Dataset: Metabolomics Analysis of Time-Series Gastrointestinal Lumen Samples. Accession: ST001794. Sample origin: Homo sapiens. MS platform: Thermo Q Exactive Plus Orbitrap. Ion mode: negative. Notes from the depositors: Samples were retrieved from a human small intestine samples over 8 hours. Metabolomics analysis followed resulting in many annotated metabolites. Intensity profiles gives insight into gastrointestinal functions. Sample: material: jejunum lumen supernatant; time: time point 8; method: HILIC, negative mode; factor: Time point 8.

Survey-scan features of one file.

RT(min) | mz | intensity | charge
4.58 | 294.687 | 2.8e5 | -
4.58 | 373.606 | 1.9e5 | -
4.58 | 226.760 | 1.6e5 | -
4.58 | 226.035 | 1.5e5 | -
4.58 | 391.665 | 1.2e5 | -
4.58 | 391.002 | 1.2e5 | 1
4.58 | 385.013 | 9.7e4 | -
4.58 | 387.010 | 9.4e4 | -
4.59 | 224.762 | 6.8e5 | -
4.59 | 329.656 | 1.7e5 | -
4.59 | 256.966 | 1.2e5 | -
4.59 | 345.718 | 1.0e5 | -
4.60 | 115.919 | 3.7e5 | -
4.60 | 351.092 | 2.1e5 | 1
4.60 | 258.964 | 9.3e4 | -
4.61 | 116.927 | 2.4e5 | -
4.61 | 250.738 | 1.2e5 | -
4.61 | 144.922 | 3.4e5 | -
4.61 | 287.704 | 1.2e5 | -
4.62 | 111.007 | 1.1e5 | -
4.63 | 65.013 | 2.7e5 | -
4.63 | 259.730 | 1.6e5 | -
4.63 | 168.032 | 1.4e5 | -
4.63 | 241.757 | 1.1e5 | -
4.63 | 228.054 | 1.1e5 | -
4.63 | 257.733 | 1.5e5 | -
4.63 | 243.754 | 8.8e4 | -
4.64 | 115.919 | 5.2e5 | -
4.64 | 115.019 | 5.0e5 | -
4.64 | 90.026 | 2.4e5 | -
4.64 | 129.018 | 1.7e5 | -
4.64 | 84.007 | 1.0e5 | -
4.65 | 112.984 | 3.8e5 | -
4.65 | 144.922 | 3.6e5 | -
4.65 | 145.049 | 2.8e5 | -
4.65 | 99.007 | 1.9e5 | -
4.65 | 213.783 | 9.2e4 | -
4.65 | 178.814 | 4.6e5 | -
4.65 | 176.816 | 3.1e5 | -
4.65 | 133.013 | 1.1e5 | -
4.66 | 115.919 | 4.9e5 | -
4.66 | 187.041 | 1.7e5 | -
4.66 | 101.932 | 1.6e5 | -
4.66 | 142.997 | 1.5e5 | -
4.66 | 115.019 | 5.5e5 | -
4.66 | 180.811 | 2.1e5 | -
4.66 | 129.018 | 1.8e5 | -
4.66 | 281.050 | 1.2e5 | 1
4.67 | 87.007 | 1.4e5 | -
4.68 | 61.987 | 5.0e5 | -
4.68 | 132.866 | 4.6e5 | -
4.68 | 144.922 | 3.4e5 | -
4.68 | 116.927 | 3.0e5 | -
4.68 | 173.008 | 2.1e5 | -
4.68 | 326.102 | 1.9e5 | 1
4.68 | 111.007 | 1.2e5 | -
4.68 | 115.019 | 6.4e5 | -
4.68 | 242.052 | 4.6e5 | 1
4.68 | 355.123 | 2.7e5 | 1
4.68 | 90.026 | 2.5e5 | -
4.68 | 243.991 | 2.1e5 | -
4.68 | 243.050 | 1.5e5 | 1
4.68 | 195.809 | 1.2e5 | -
4.68 | 135.025 | 1.0e5 | -
4.68 | 277.118 | 9.4e4 | -
4.68 | 140.984 | 8.9e4 | -
4.68 | 133.030 | 8.8e4 | -
4.69 | 254.014 | 1.6e5 | -
4.69 | 114.023 | 1.5e5 | -
4.69 | 61.987 | 4.7e5 | -
4.69 | 112.984 | 4.0e5 | -
4.70 | 171.945 | 1.3e5 | -
4.70 | 477.102 | 9.7e4 | 1
4.70 | 197.807 | 1.5e5 | -
4.70 | 132.866 | 5.4e5 | -
4.70 | 249.097 | 1.0e5 | -
4.71 | 238.076 | 2.0e5 | 2
4.71 | 61.987 | 3.6e5 | -
4.72 | 341.108 | 2.3e5 | -
4.72 | 169.832 | 1.4e5 | -
4.72 | 309.082 | 1.3e5 | -
4.72 | 167.835 | 1.0e5 | -
4.73 | 61.987 | 2.2e5 | -
4.74 | 548.231 | 1.2e5 | -
4.76 | 448.126 | 3.0e5 | -
4.76 | 899.625 | 9.9e4 | -
4.76 | 540.335 | 1.2e5 | -
4.77 | 448.140 | 2.1e5 | -
4.78 | 448.353 | 1.7e5 | -
4.78 | 231.050 | 9.6e4 | -
4.78 | 448.473 | 2.4e5 | -
4.78 | 448.123 | 2.0e5 | -
4.79 | 132.866 | 3.8e5 | -
4.79 | 171.065 | 1.2e5 | -
4.81 | 587.368 | 2.3e5 | 1
4.81 | 133.013 | 1.4e5 | -
4.81 | 199.060 | 1.1e5 | -
4.81 | 448.483 | 3.0e5 | -
4.81 | 115.919 | 2.2e5 | -
4.82 | 132.866 | 3.8e5 | -
4.82 | 448.119 | 1.4e5 | -
4.84 | 250.071 | 1.1e5 | -
4.85 | 511.300 | 5.5e5 | 1
4.85 | 484.281 | 3.5e5 | 1
4.85 | 186.039 | 2.6e5 | -
4.85 | 112.329 | 2.3e5 | -
4.85 | 449.132 | 1.9e5 | -
4.85 | 516.292 | 1.7e5 | -
4.85 | 200.001 | 9.8e4 | -
4.85 | 546.323 | 9.7e4 | -
4.85 | 191.018 | 5.7e5 | -
4.85 | 112.327 | 4.3e5 | -
4.85 | 589.232 | 1.3e5 | 1
4.86 | 548.231 | 2.1e5 | 1
4.86 | 450.931 | 1.1e5 | -
4.86 | 899.625 | 2.0e5 | -
4.88 | 61.987 | 1.5e5 | -
4.88 | 88.039 | 3.2e5 | -
4.88 | 448.237 | 9.6e4 | -
4.88 | 449.261 | 8.9e4 | -
4.88 | 448.138 | 4.1e5 | 3
4.90 | 132.866 | 4.5e5 | -
4.90 | 116.024 | 1.3e5 | -
4.92 | 232.930 | 1.3e5 | -
4.92 | 447.294 | 1.0e5 | -
4.92 | 115.919 | 2.6e5 | -
4.92 | 132.866 | 5.3e5 | -
4.93 | 446.290 | 3.8e5 | -
4.93 | 61.987 | 1.4e5 | -
4.94 | 448.122 | 2.3e5 | -
4.94 | 449.337 | 1.4e5 | -
4.95 | 448.478 | 3.7e5 | -
4.95 | 448.140 | 2.7e5 | -
4.95 | 231.050 | 1.0e5 | -
4.96 | 448.257 | 2.1e5 | 1
4.96 | 540.334 | 1.9e5 | 1
4.96 | 200.055 | 1.7e5 | -
4.96 | 449.345 | 1.7e5 | -
4.96 | 339.091 | 9.2e4 | -
4.96 | 448.276 | 4.4e5 | -
4.96 | 112.984 | 2.0e5 | -
4.96 | 449.488 | 1.0e5 | -
4.97 | 294.618 | 2.4e5 | 2
4.98 | 132.866 | 5.5e5 | -
4.98 | 133.013 | 1.0e5 | -
4.98 | 112.984 | 3.0e5 | -
4.98 | 61.987 | 1.5e5 | -
4.99 | 167.055 | 1.5e5 | -
4.99 | 301.626 | 1.3e5 | -
4.99 | 115.919 | 2.3e5 | -
4.99 | 323.621 | 1.5e5 | 2
5.00 | 323.097 | 1.7e5 | 1
5.00 | 115.019 | 4.2e5 | -
5.00 | 112.984 | 3.1e5 | -
5.00 | 241.071 | 2.0e5 | 1
5.01 | 115.919 | 3.3e5 | -
5.01 | 65.013 | 2.2e5 | -
5.02 | 194.996 | 4.0e5 | -
5.02 | 115.919 | 3.5e5 | -
5.02 | 116.927 | 2.3e5 | -
5.02 | 531.298 | 9.8e4 | 1
5.02 | 185.044 | 9.1e4 | -
5.04 | 103.002 | 1.7e5 | -
5.04 | 257.066 | 2.0e5 | 1
5.04 | 167.033 | 1.2e5 | -
5.04 | 61.987 | 2.1e5 | -
5.04 | 171.945 | 1.3e5 | -
5.04 | 179.033 | 9.5e4 | 1
5.06 | 115.019 | 6.4e5 | -
5.06 | 103.002 | 2.1e5 | -
5.06 | 281.087 | 1.4e5 | 1
5.06 | 200.063 | 1.1e5 | -
5.06 | 224.061 | 1.7e5 | 2
5.06 | 165.018 | 1.7e5 | 1
5.06 | 243.967 | 9.4e4 | -
5.07 | 61.987 | 2.6e5 | -
5.07 | 190.050 | 2.3e5 | -
5.07 | 144.922 | 2.0e5 | -
5.07 | 134.863 | 5.8e5 | -
5.07 | 294.618 | 2.2e5 | 2
5.07 | 136.861 | 2.2e5 | -
5.07 | 212.055 | 1.0e5 | -
5.08 | 116.927 | 2.9e5 | -
5.08 | 103.002 | 2.4e5 | -
5.09 | 301.626 | 9.9e4 | 2
5.09 | 112.984 | 3.6e5 | -
5.10 | 333.093 | 7.0e5 | 1
5.10 | 258.097 | 4.1e5 | 1
5.10 | 306.057 | 2.5e5 | 1
5.10 | 111.018 | 1.2e5 | -
5.10 | 139.005 | 1.0e5 | -
5.11 | 103.002 | 3.6e5 | 1
5.11 | 331.102 | 2.2e5 | 1
5.11 | 143.033 | 1.7e5 | -
5.11 | 224.055 | 1.2e5 | -
5.11 | 328.077 | 1.0e5 | -
5.11 | 298.140 | 9.4e4 | 1
5.12 | 208.060 | 5.1e5 | 1
5.12 | 323.621 | 3.0e5 | 2
5.12 | 61.987 | 2.6e5 | -
